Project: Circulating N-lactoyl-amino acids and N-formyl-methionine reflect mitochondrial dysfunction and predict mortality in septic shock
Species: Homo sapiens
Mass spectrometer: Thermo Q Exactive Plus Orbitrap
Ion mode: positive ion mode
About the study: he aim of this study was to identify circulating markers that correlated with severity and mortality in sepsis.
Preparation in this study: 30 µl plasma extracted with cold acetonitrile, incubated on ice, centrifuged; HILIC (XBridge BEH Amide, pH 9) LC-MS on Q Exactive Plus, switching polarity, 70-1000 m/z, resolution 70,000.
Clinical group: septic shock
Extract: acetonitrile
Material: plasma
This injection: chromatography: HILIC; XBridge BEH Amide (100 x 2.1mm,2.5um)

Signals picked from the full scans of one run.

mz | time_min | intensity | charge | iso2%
119.082 | 6.98 | 6.1e4 | - | -
339.126 | 6.98 | 5.8e4 | - | -
446.135 | 6.98 | 4.7e4 | - | -
156.082 | 7.02 | 5.2e4 | - | -
291.155 | 7.04 | 3.2e5 | 1 | -
297.175 | 7.04 | 1.8e5 | - | -
194.033 | 7.04 | 1.2e5 | - | -
84.081 | 7.04 | 9.9e4 | - | -
314.182 | 7.04 | 8.5e4 | - | -
115.050 | 7.04 | 8.1e4 | - | -
375.098 | 7.04 | 6.9e4 | - | -
108.056 | 7.04 | 4.8e4 | - | -
156.071 | 7.04 | 4.4e4 | - | -
178.059 | 7.13 | 3.8e5 | - | -
241.031 | 7.13 | 2.1e5 | - | -
214.155 | 7.13 | 1.9e5 | 1 | -
263.013 | 7.13 | 5.6e4 | - | -
233.150 | 7.15 | 1.8e5 | - | -
266.161 | 7.15 | 5.2e4 | - | -
724.722 | 7.17 | 3.7e5 | 2 | -
242.090 | 7.17 | 1.4e5 | - | -
226.116 | 7.20 | 2.3e5 | 1 | -
204.134 | 7.20 | 2.2e5 | 1 | -
93.065 | 7.20 | 2.1e5 | - | -
120.066 | 7.20 | 1.3e5 | - | -
109.060 | 7.20 | 1.2e5 | - | -
133.061 | 7.20 | 7.3e4 | - | -
90.055 | 7.22 | 1.4e5 | - | -
132.102 | 7.26 | 1.1e5 | - | -
302.135 | 7.26 | 5.6e4 | - | -
122.081 | 7.28 | 8.7e5 | - | -
146.926 | 7.28 | 5.8e4 | - | -
157.061 | 7.30 | 5.8e5 | - | -
170.092 | 7.30 | 5.6e5 | - | -
168.946 | 7.30 | 2.1e5 | - | -
234.918 | 7.30 | 2.0e5 | - | -
184.073 | 7.30 | 1.3e5 | - | -
164.921 | 7.30 | 6.4e4 | - | -
104.071 | 7.35 | 2.3e5 | - | -
250.892 | 7.35 | 9.4e4 | - | -
304.162 | 7.35 | 9.2e4 | - | -
184.920 | 7.35 | 9.0e4 | - | -
250.949 | 7.35 | 7.2e4 | - | -
144.927 | 7.37 | 7.4e5 | - | -
164.930 | 7.37 | 4.1e5 | - | -
226.988 | 7.39 | 7.8e4 | - | -
457.022 | 7.39 | 4.9e4 | - | -
288.167 | 7.41 | 9.7e4 | - | -
272.172 | 7.41 | 8.3e4 | - | -
274.910 | 7.41 | 6.8e4 | - | -
279.155 | 7.41 | 4.9e4 | - | -
160.901 | 7.44 | 9.9e4 | - | -
217.155 | 7.44 | 5.3e4 | - | -
144.927 | 7.46 | 6.6e5 | - | -
276.155 | 7.46 | 5.9e4 | - | -
204.148 | 7.54 | 2.3e5 | - | -
158.129 | 7.54 | 1.2e5 | - | -
172.108 | 7.54 | 7.5e4 | - | -
188.115 | 7.54 | 4.7e4 | - | -
203.141 | 7.59 | 1.1e5 | - | -
244.165 | 7.61 | 6.5e4 | - | -
78.956 | 7.63 | 7.0e4 | - | -
399.144 | 7.65 | 2.6e5 | 1 | -
186.912 | 7.65 | 1.7e5 | - | -
202.886 | 7.65 | 5.6e4 | - | -
186.995 | 7.65 | 4.8e4 | - | -
164.930 | 7.68 | 5.3e5 | - | -
361.020 | 7.74 | 8.5e4 | - | -
226.904 | 7.74 | 7.3e4 | - | -
236.998 | 7.74 | 6.3e4 | - | -
117.102 | 7.76 | 5.6e5 | 1 | -
313.120 | 7.76 | 6.6e4 | 2 | -
188.139 | 7.81 | 8.3e5 | 1 | -
214.032 | 7.83 | 4.7e4 | - | -
174.124 | 7.85 | 2.6e5 | - | -
339.038 | 7.85 | 1.2e5 | - | -
262.907 | 7.85 | 9.3e4 | - | -
284.889 | 7.85 | 5.3e4 | - | -
364.155 | 7.87 | 4.4e4 | - | -
142.948 | 7.94 | 6.1e5 | - | -
88.076 | 7.94 | 5.8e5 | - | -
180.904 | 7.94 | 1.6e5 | - | -
242.907 | 7.94 | 6.3e4 | - | -
190.132 | 7.96 | 1.6e5 | - | -
367.991 | 7.96 | 1.5e5 | - | -
220.925 | 7.96 | 1.1e5 | - | -
389.973 | 7.96 | 1.0e5 | - | -
233.098 | 7.98 | 4.6e4 | - | -
75.055 | 8.00 | 4.0e5 | - | -
70.065 | 8.00 | 3.9e5 | 1 | -
132.077 | 8.00 | 3.4e5 | - | -
80.049 | 8.00 | 3.4e5 | - | -
144.113 | 8.00 | 3.4e5 | - | -
100.112 | 8.00 | 2.1e5 | - | -
112.087 | 8.00 | 1.4e5 | - | -
211.117 | 8.00 | 1.2e5 | - | -
141.113 | 8.00 | 1.0e5 | - | -
219.083 | 8.02 | 6.6e5 | 1 | -
158.092 | 8.02 | 5.1e5 | - | -
175.134 | 8.02 | 1.2e5 | - | -
